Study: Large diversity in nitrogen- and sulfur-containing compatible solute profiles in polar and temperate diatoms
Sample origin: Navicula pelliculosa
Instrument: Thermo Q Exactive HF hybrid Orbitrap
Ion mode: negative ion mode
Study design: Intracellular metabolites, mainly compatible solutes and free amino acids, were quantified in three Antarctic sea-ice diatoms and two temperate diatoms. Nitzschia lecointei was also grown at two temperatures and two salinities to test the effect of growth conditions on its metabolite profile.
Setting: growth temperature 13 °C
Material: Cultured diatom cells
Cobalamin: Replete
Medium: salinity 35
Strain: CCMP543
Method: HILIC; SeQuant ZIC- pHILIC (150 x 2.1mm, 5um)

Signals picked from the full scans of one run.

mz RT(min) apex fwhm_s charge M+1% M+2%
192.087 10.91 2.6e5 12 - - -
355.136 10.91 1.9e5 9 - - -
319.027 10.93 4.7e5 10 - - -
113.023 10.93 1.1e5 5 - - -
61.027 10.94 2.7e5 16 - - -
61.010 10.96 1.4e5 6 - - -
91.021 10.96 1.2e5 17 - - -
207.036 10.96 9.6e4 6 - - -
145.051 10.97 6.6e5 16 - - -
65.013 10.97 5.7e5 10 - - -
175.047 10.97 4.9e5 11 - - -
148.051 10.97 4.7e5 7 - - -
82.029 10.97 4.3e5 16 - - -
132.041 10.97 3.9e5 10 - - -
111.055 10.97 2.1e5 17 - - -
124.051 10.97 2.1e5 16 - - -
227.455 10.97 2.0e5 63 - - -
110.035 10.97 1.9e5 19 - - -
215.033 10.97 1.5e5 24 - - -
225.034 10.97 1.5e5 10 - - -
89.035 10.99 1.8e5 12 - - -
161.056 10.99 1.5e5 12 - - -
87.019 10.99 1.2e5 13 - - -
101.060 11.00 1.3e5 4 - - -
140.965 11.00 1.1e5 9 - - -
168.015 11.02 1.7e5 11 - - -
61.003 11.03 3.4e5 19 - - -
214.081 11.03 2.6e5 15 - - -
61.010 11.03 2.0e5 10 - - -
185.041 11.03 1.2e5 14 - - -
130.040 11.05 5.3e5 5 - - -
118.040 11.05 3.4e5 5 - - -
107.024 11.05 1.5e5 40 - - -
88.003 11.05 1.1e5 5 - - -
143.107 11.05 9.6e4 16 - - -
283.637 11.05 8.8e4 9 - - -
60.869 11.08 6.4e5 63 - - -
61.027 11.08 3.2e5 14 - - -
114.935 11.08 2.1e5 5 - - -
164.071 11.08 1.6e5 11 - - -
